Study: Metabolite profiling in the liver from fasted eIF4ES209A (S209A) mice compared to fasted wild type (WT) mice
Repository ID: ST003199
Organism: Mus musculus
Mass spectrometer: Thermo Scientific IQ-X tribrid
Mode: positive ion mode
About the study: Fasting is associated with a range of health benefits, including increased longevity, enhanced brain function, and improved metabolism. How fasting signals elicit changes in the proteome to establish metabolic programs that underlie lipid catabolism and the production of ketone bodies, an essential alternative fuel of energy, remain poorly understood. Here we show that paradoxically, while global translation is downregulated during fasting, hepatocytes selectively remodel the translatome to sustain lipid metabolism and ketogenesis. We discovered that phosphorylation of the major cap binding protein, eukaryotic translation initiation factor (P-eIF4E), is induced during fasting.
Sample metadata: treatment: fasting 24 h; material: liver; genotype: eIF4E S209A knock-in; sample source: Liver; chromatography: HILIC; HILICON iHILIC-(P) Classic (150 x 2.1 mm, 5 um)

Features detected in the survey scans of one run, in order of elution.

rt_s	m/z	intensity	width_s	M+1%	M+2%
298	220.118	1.0e5	28	-	-
298	127.073	8.9e4	8	-	-
298	174.113	7.5e4	8	-	-
298	522.356	6.6e4	6	-	-
298	255.092	5.2e4	8	-	-
298	809.586	5.2e4	5	-	-
298	132.502	3.3e4	8	-	-
298	218.103	3.2e4	9	-	-
299	259.104	4.5e5	8	8	-
299	201.087	3.6e5	8	-	-
299	318.132	2.6e5	6	-	-
299	179.005	1.8e5	9	-	-
299	132.094	1.2e5	9	-	-
299	127.061	5.2e4	6	-	-
299	281.234	4.6e4	9	-	-
299	278.160	4.4e4	6	-	-
301	280.139	3.1e5	9	-	-
301	113.000	2.1e5	9	-	-
301	829.950	7.3e4	8	51	-
302	288.192	3.4e5	17	-	-
302	176.139	1.6e5	17	-	-
302	379.245	1.6e5	6	-	-
302	192.066	1.1e5	9	-	-
302	340.176	6.2e4	11	-	-
305	236.163	3.9e5	9	-	-
305	140.068	2.7e5	9	-	-
305	118.424	1.8e5	12	-	-
305	118.008	9.2e4	17	-	-
305	234.220	5.3e4	6	-	-
307	364.246	3.9e5	11	-	-
307	438.282	3.2e5	6	-	-
307	118.078	2.8e5	14	-	-
307	329.175	2.3e5	9	-	-
307	117.750	1.6e5	12	-	-
308	205.121	4.0e5	8	-	-
308	138.043	3.2e5	11	-	-
308	200.176	3.1e5	12	-	-
308	204.138	2.9e5	11	-	-
308	156.042	1.3e5	5	-	-
308	204.892	7.2e4	8	-	-
310	291.070	4.1e5	12	-	-
310	118.095	3.9e5	12	-	-
310	85.028	3.3e5	11	-	-
310	145.050	2.9e5	11	-	-
310	303.192	2.7e5	6	-	-
310	203.358	7.4e4	9	-	-
311	118.103	6.8e4	6	-	-
313	72.081	1.9e5	9	-	-
313	132.095	1.3e5	8	-	-
313	76.461	5.2e4	8	-	-
315	307.044	3.0e5	8	-	-
315	202.119	2.7e5	8	-	-
315	186.113	2.6e5	9	-	-
315	86.099	2.0e5	6	-	-
315	133.099	1.5e5	8	-	-
315	410.105	1.3e5	6	-	-
315	710.138	1.3e5	8	-	-
315	320.207	7.3e4	6	-	-
315	306.137	7.0e4	5	-	-
315	292.074	6.9e4	5	-	-
315	87.093	6.5e4	6	-	-
315	262.129	5.2e4	8	-	-
315	290.160	4.8e4	6	-	-
315	75.026	4.5e4	9	-	-
315	783.572	3.4e4	22	-	-
316	115.087	1.5e5	9	-	-
316	114.055	8.5e4	11	-	-
316	132.111	8.2e4	8	-	-
316	513.230	6.7e4	8	-	-
316	275.124	6.3e4	6	-	-
316	120.081	4.3e4	43	-	-
316	113.071	4.2e4	28	-	-
316	502.158	3.2e4	11	-	-
318	362.218	4.6e5	9	19	-
318	159.077	2.3e5	8	-	-
318	157.097	1.8e5	11	-	-
318	112.087	1.1e5	8	-	-
318	256.070	6.7e4	9	-	-
318	183.077	6.2e4	6	-	-
318	272.197	5.6e4	9	-	-
318	807.573	4.7e4	23	-	-
318	70.065	4.6e4	11	-	-
318	316.122	3.8e4	9	-	-
318	420.199	3.0e4	19	-	-
319	150.066	2.6e5	9	-	-
319	631.123	2.5e5	8	-	-
319	150.064	2.5e5	8	-	-
319	150.051	1.9e5	8	-	-
319	240.096	1.8e5	9	-	-
319	84.081	1.8e5	9	-	-
319	146.027	1.0e5	9	-	-
319	393.170	9.9e4	11	-	-
319	420.144	9.6e4	9	-	-
319	114.091	7.9e4	12	-	-
319	175.023	7.7e4	8	-	-
319	150.070	6.9e4	6	-	-
319	158.118	6.6e4	20	-	-
319	224.151	6.1e4	34	-	-
319	87.044	4.3e4	9	-	-
319	104.055	3.6e4	8	-	-
321	102.055	3.4e5	9	-	-
321	119.016	2.8e5	11	-	-
321	102.037	2.4e5	9	-	-
321	166.053	2.3e5	9	-	-
321	151.058	1.6e5	9	-	-
321	401.251	1.1e5	9	-	-
321	136.043	8.7e4	9	-	-
321	759.573	8.4e4	22	-	-
321	169.097	7.5e4	56	-	-
321	150.067	7.3e4	12	-	-
321	220.118	7.0e4	11	-	-
321	87.026	6.0e4	9	-	-
321	328.176	5.7e4	12	-	-
321	311.128	4.9e4	8	-	-
321	120.048	4.9e4	9	-	-
321	202.108	4.8e4	9	-	-
321	100.051	4.6e4	8	-	-
321	381.087	4.4e4	12	-	-
321	288.145	4.2e4	6	-	-
321	427.166	4.1e4	6	-	-
321	134.031	4.1e4	6	-	-
321	357.176	3.6e4	9	-	-
321	142.086	3.1e4	48	-	-
321	198.043	3.0e4	19	-	-
322	300.127	3.7e5	8	15	-
322	172.116	1.7e5	56	-	-
322	511.215	9.2e4	9	-	-
322	367.151	4.4e4	11	-	-
322	359.190	3.4e4	12	-	-
322	118.032	3.3e4	8	-	-
322	240.123	3.3e4	16	-	-
324	165.114	3.4e5	82	-	-
324	255.091	1.6e5	31	-	-
324	194.048	1.1e5	20	-	-
324	310.140	9.3e4	11	-	-
324	445.166	9.3e4	20	-	-
324	324.149	9.1e4	29	-	-
324	333.169	8.7e4	12	-	-
324	251.139	7.6e4	6	-	-
324	406.209	6.4e4	8	-	-
324	289.177	5.5e4	66	-	-
324	232.119	4.7e4	19	-	-
324	79.043	4.6e4	9	-	-
324	430.303	4.0e4	11	-	-
324	151.055	3.5e4	9	-	-
324	328.161	3.4e4	31	-	-
324	208.128	3.4e4	37	-	-
324	155.154	3.2e4	48	-	-
324	297.160	3.1e4	43	-	-
325	226.180	3.0e5	26	15	-
325	188.092	1.8e5	9	-	-
325	116.071	1.7e5	12	-	-
325	392.150	1.5e5	12	18	-
325	130.061	1.4e5	9	-	-
325	155.118	7.7e4	11	-	-
325	144.618	7.3e4	9	-	-
325	288.229	7.0e4	9	-	-
325	341.149	5.3e4	6	-	-
325	373.245	5.2e4	9	-	-
325	502.299	4.1e4	11	-	-
325	172.097	3.7e4	48	-	-
325	79.045	3.6e4	9	-	-
325	97.040	3.6e4	25	-	-
325	218.102	3.0e4	14	-	-
325	112.076	3.0e4	37	-	-
327	248.134	2.4e5	11	-	-
327	248.165	2.3e5	8	-	-
327	147.076	2.2e5	9	-	-
327	112.087	1.8e5	45	-	-
327	358.186	1.3e5	9	-	-
327	316.193	6.1e4	6	-	-
327	175.108	4.7e4	16	-	-
327	98.060	4.5e4	9	-	-
327	404.229	4.2e4	8	-	-
327	106.086	3.3e4	29	-	-
327	365.229	3.1e4	9	-	-
327	407.230	3.1e4	9	-	-
327	216.067	3.0e4	19	-	-
328	257.125	1.9e5	12	-	-
328	206.140	1.3e5	73	13	-
328	99.055	9.9e4	25	-	-
328	324.061	8.7e4	11	-	-
328	233.915	6.8e4	9	-	-
328	186.124	6.7e4	74	-	-
328	260.053	6.5e4	12	-	-
328	235.913	6.4e4	11	-	-
328	301.151	4.7e4	12	-	-
328	103.956	4.7e4	23	-	-
328	123.964	3.7e4	14	-	-
328	256.049	3.7e4	14	-	-
328	117.102	3.2e4	19	-	-
328	225.135	3.1e4	22	-	-
330	190.108	3.4e5	51	12	-
330	222.097	2.7e5	11	8	-
330	175.071	2.6e5	9	-	-
330	95.060	2.5e5	73	-	-
330	244.079	2.3e5	11	9	-
330	86.060	2.1e5	29	-	-
330	248.137	1.8e5	9	-	-
330	158.045	1.6e5	9	-	-
